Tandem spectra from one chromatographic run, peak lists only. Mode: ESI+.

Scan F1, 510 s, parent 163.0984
major (above 50% of base peak)	54.0347	81.0455	122.0719	163.0983
moderate (15-50%)	136.0874
minor (below 15%)	95.0611	107.0862	121.0646	121.0768	123.0807

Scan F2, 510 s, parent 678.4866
major (above 50% of base peak)	140.0823
moderate (15-50%)	224.1400
minor (below 15%)	81.0707	95.0860	109.1017	121.1015	141.0861	206.1294	601.3199	678.4813

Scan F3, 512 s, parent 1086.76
major (above 50% of base peak)	1085.7572	1086.7599

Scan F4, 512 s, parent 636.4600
major (above 50% of base peak)	177.0556
moderate (15-50%)	145.0293	178.0590
minor (below 15%)	69.0708	81.0709	95.0866	117.0343	146.0325	149.0603	311.2961

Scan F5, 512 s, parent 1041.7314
major (above 50% of base peak)	1041.7335

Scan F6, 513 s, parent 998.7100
major (above 50% of base peak)	997.7035	998.7070

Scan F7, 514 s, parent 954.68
major (above 50% of base peak)	953.6781	954.6812
minor (below 15%)	955.0840

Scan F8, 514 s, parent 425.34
major (above 50% of base peak)	83.0863
moderate (15-50%)	55.0551	57.0708	69.0707	81.0707	95.0863	97.1019	109.1018
minor (below 15%)	107.0862	133.1017

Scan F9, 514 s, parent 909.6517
major (above 50% of base peak)	909.6512
minor (below 15%)	533.2587	593.2838	851.4758

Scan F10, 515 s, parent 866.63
major (above 50% of base peak)	865.6243	866.6279

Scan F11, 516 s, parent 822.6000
major (above 50% of base peak)	821.5975	822.6007

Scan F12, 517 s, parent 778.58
major (above 50% of base peak)	778.5739
minor (below 15%)	81.0706	95.0862	107.0862	109.1018	151.0759	191.1075

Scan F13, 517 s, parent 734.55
major (above 50% of base peak)	733.5444	734.5477

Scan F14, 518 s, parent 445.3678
major (above 50% of base peak)	57.0706	69.0705	71.0862	83.0860	137.0598	165.0910
moderate (15-50%)	95.0860	97.1016	139.0754	417.3720

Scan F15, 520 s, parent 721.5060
major (above 50% of base peak)	133.0266	276.1343
moderate (15-50%)	721.5052
minor (below 15%)	87.0921	120.0186	217.1204	277.1376	468.3598	703.4952	704.4992

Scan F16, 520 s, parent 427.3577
major (above 50% of base peak)	69.0706	81.0706	83.0863	95.0862	109.1017	121.1016	135.1173	137.0601
moderate (15-50%)	71.0863	427.3582

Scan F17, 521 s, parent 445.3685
major (above 50% of base peak)	57.0707	69.0706	81.0705	83.0862	95.0861	97.1018	139.0757
moderate (15-50%)	71.0863	109.1016	165.0912

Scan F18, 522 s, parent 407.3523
major (above 50% of base peak)	99.0445	125.0599
moderate (15-50%)	57.0707	69.0705	71.0862	81.0704	83.0861	95.0860	97.1016	109.1016

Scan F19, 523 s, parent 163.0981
major (above 50% of base peak)	54.0346	81.0453	122.0716	163.0980
moderate (15-50%)	136.0871
minor (below 15%)	95.0610	107.0859	121.0643	121.0760	123.0803

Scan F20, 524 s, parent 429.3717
major (above 50% of base peak)	95.0864	165.0920
moderate (15-50%)	57.0709	69.0709	71.0865	81.0708	83.0865	109.1021	121.1021	311.2962

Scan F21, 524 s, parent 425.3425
major (above 50% of base peak)	83.0865
moderate (15-50%)	55.0553	69.0709
minor (below 15%)	57.0709	71.0865	81.0709	95.0864	97.1021	109.1022	135.1176

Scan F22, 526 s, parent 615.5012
major (above 50% of base peak)	67.0552	69.0708	81.0708	93.0707	95.0863	121.1019
moderate (15-50%)	83.0864	107.0864	109.1020	119.0862

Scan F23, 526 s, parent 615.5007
major (above 50% of base peak)	67.0551	69.0708	81.0708	93.0707	95.0864
moderate (15-50%)	83.0864	107.0863	109.1020	119.0863	121.1018

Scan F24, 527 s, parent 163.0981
major (above 50% of base peak)	54.0348	81.0456	122.0720	163.0985
moderate (15-50%)	136.0875
minor (below 15%)	95.0612	107.0863	121.0642	121.0767	140.0825

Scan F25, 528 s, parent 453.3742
major (above 50% of base peak)	203.1801
moderate (15-50%)	95.0863	109.1018	133.1018	189.1644
minor (below 15%)	119.0861	121.1018	147.1174	191.1801	201.1643

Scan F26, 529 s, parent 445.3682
major (above 50% of base peak)	57.0707	69.0705	71.0862	137.0598	177.0912
moderate (15-50%)	83.0861	95.0860	97.1017	139.0754	151.0755

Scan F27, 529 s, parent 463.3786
major (above 50% of base peak)	139.0755	177.0911
moderate (15-50%)	57.0706	69.0705	71.0862	83.0861	97.1016	137.0598	179.0704	445.3679

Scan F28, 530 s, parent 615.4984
major (above 50% of base peak)	67.0549	69.0706	81.0704	93.0704	95.0860	107.0860	109.1015
moderate (15-50%)	119.0858	121.1015	135.1167

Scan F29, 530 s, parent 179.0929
major (above 50% of base peak)	137.0822
moderate (15-50%)	56.0138	95.0608	97.0400	179.0932
minor (below 15%)	68.0500	110.0714	120.0558	136.0871	138.1023

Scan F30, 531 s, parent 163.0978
major (above 50% of base peak)	54.0346	81.0453	122.0715	163.0979
moderate (15-50%)	136.0870
minor (below 15%)	95.0609	107.0860	121.0640	121.0764	140.0821

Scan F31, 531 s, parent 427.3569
major (above 50% of base peak)	57.0706	69.0705	71.0861	81.0704	83.0861	85.1016	95.0860	109.1015	121.0649	121.1015

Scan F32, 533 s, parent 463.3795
major (above 50% of base peak)	177.0915
moderate (15-50%)	57.0707	63.9000	69.0707	71.0863	83.0863	137.0600	139.0758	179.0705	445.3677

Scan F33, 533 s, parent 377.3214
major (above 50% of base peak)	69.0707
moderate (15-50%)	81.0706	83.0862
minor (below 15%)	57.0708	109.1017	157.1015	183.1174	251.1801	252.1875	253.1952

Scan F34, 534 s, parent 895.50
major (above 50% of base peak)	835.4792
moderate (15-50%)	836.4824	895.4998
minor (below 15%)	460.2237	461.2328	462.2375	517.2603	533.2549	593.2760	863.4749

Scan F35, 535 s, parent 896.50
major (above 50% of base peak)	835.4793	836.4824
moderate (15-50%)	533.2551	593.2764	837.4854	896.5041
minor (below 15%)	461.2326	534.2589	594.2799	801.4753

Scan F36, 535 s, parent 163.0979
major (above 50% of base peak)	54.0346	81.0453	122.0716	136.0871	163.0979
minor (below 15%)	95.0608	107.0859	113.9640	121.0643	123.0789

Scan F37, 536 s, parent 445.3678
major (above 50% of base peak)	57.0707	69.0706	83.0862	139.0757
moderate (15-50%)	71.0863	81.0705	95.0861	97.1017	107.0860	165.0914

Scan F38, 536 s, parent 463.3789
major (above 50% of base peak)	177.0914
moderate (15-50%)	57.0707	69.0706	71.0863	83.0862	97.1018	137.0600	139.0755	151.0757	445.3690

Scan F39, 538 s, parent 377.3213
major (above 50% of base peak)	69.0707
moderate (15-50%)	57.0708	81.0706	83.0862
minor (below 15%)	64.0079	95.0863	157.1018	183.1170	251.1797	252.1868

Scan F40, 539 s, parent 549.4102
major (above 50% of base peak)	93.0704	105.0703	107.0860	119.0859	121.1015	145.1014
moderate (15-50%)	81.0705	131.0858	133.1014	157.1015

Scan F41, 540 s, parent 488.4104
major (above 50% of base peak)	165.0912
moderate (15-50%)	166.0946
minor (below 15%)	57.0707	71.0862	81.0705	85.1018	149.0963	177.0913	191.1069	205.1227

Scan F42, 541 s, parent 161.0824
major (above 50% of base peak)	120.0559	121.0639	161.0825
moderate (15-50%)	79.0297	93.0453	134.0716
minor (below 15%)	68.0502	105.0703	119.0607	133.0641

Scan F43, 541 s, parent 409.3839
major (above 50% of base peak)	69.0707	81.0706	95.0861	109.1017
moderate (15-50%)	83.0862	107.0861	121.1016	123.1172	135.1171	149.1329

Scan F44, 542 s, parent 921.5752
major (above 50% of base peak)	565.2454	593.2405
moderate (15-50%)	519.2397	537.2508	549.2508	566.2481	583.2553	625.2665	643.2764
minor (below 15%)	555.2651

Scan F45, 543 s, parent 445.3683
major (above 50% of base peak)	57.0707	69.0706	83.0861	165.0913
moderate (15-50%)	71.0862	95.0860	97.1018	139.0755	151.0755	179.0706

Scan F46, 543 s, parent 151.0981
major (above 50% of base peak)	110.0717	111.0796	151.0978
moderate (15-50%)	109.0766	124.0873
minor (below 15%)	67.0298	68.0502	69.0454	83.0609	134.0714

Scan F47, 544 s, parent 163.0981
major (above 50% of base peak)	54.0346	81.0452	122.0714	136.0869	163.0978
minor (below 15%)	95.0608	113.9639	121.0641	121.0763	123.0789

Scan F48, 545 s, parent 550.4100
major (above 50% of base peak)	93.0704	105.0703	119.0858	121.1014	145.1012
moderate (15-50%)	81.0705	95.0860	107.0859	133.1014	157.1011

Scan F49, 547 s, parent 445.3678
major (above 50% of base peak)	57.0707	69.0706	71.0862	81.0705	83.0861	95.0860	97.1016	139.0755	165.0912
moderate (15-50%)	151.0756

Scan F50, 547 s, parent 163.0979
major (above 50% of base peak)	54.0346	81.0453	122.0716	136.0871	163.0981
moderate (15-50%)	113.9640
minor (below 15%)	95.0609	97.0764	121.0642	123.0806

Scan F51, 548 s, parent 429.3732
major (above 50% of base peak)	165.0910
moderate (15-50%)	57.0706	71.0861	163.1117
minor (below 15%)	85.1016	149.0960	166.0943	177.0910	191.1066	205.1223

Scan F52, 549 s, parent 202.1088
major (above 50% of base peak)	161.0822
moderate (15-50%)	120.0558	202.1089
minor (below 15%)	79.0296	93.0451	121.0640	134.0714	145.1014	162.0871	179.0925

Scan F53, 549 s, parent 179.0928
major (above 50% of base peak)	56.0138	137.0822
moderate (15-50%)	95.0608	97.0400	179.0934
minor (below 15%)	97.0764	110.0716	136.0869	138.1025	162.1025

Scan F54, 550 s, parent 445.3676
major (above 50% of base peak)	57.0706	69.0705	71.0861	81.0704	83.0861	151.0753	165.0910	197.0444	203.1067
moderate (15-50%)	97.1015

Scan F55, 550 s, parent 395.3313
major (above 50% of base peak)	395.3306
moderate (15-50%)	57.0706	69.0705	71.0862	83.0861	97.0653	97.1015	173.0962	183.1169	268.1819

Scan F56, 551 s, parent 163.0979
major (above 50% of base peak)	54.0346	81.0453	122.0716	136.0871	163.0980
moderate (15-50%)	113.9640
minor (below 15%)	95.0609	121.0637	121.0763	123.0805

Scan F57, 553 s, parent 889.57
major (above 50% of base peak)	531.2394	532.2424	560.2370
moderate (15-50%)	504.2478	515.2433	516.2474	533.2457	550.2528	559.2335	592.2634

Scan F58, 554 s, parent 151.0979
major (above 50% of base peak)	110.0717	111.0795	151.0978
moderate (15-50%)	109.0765	124.0872
minor (below 15%)	67.0298	68.0501	69.0454	83.0610	134.0714

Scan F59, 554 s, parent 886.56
major (above 50% of base peak)	531.2393	559.2340
moderate (15-50%)	485.2338	503.2443	515.2444	549.2498	591.2602
minor (below 15%)	521.2599	547.2336	609.2704

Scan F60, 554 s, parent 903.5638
major (above 50% of base peak)	503.2441	537.2497	538.2567	565.2444
moderate (15-50%)	504.2485	521.2545	539.2609	547.2339	566.2484
minor (below 15%)	493.2617

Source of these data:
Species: Euphorbiaceae
MS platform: Q-Exactive Plus
Preparation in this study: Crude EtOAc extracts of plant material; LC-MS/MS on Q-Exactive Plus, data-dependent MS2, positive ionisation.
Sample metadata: material: plant crude extract; extract: ethyl acetate; method: Q-Exactive Plus, ddMS2, positive mode; setting: New Caledonia
Project: New Caledonian Euphorbiaceae part2
Repository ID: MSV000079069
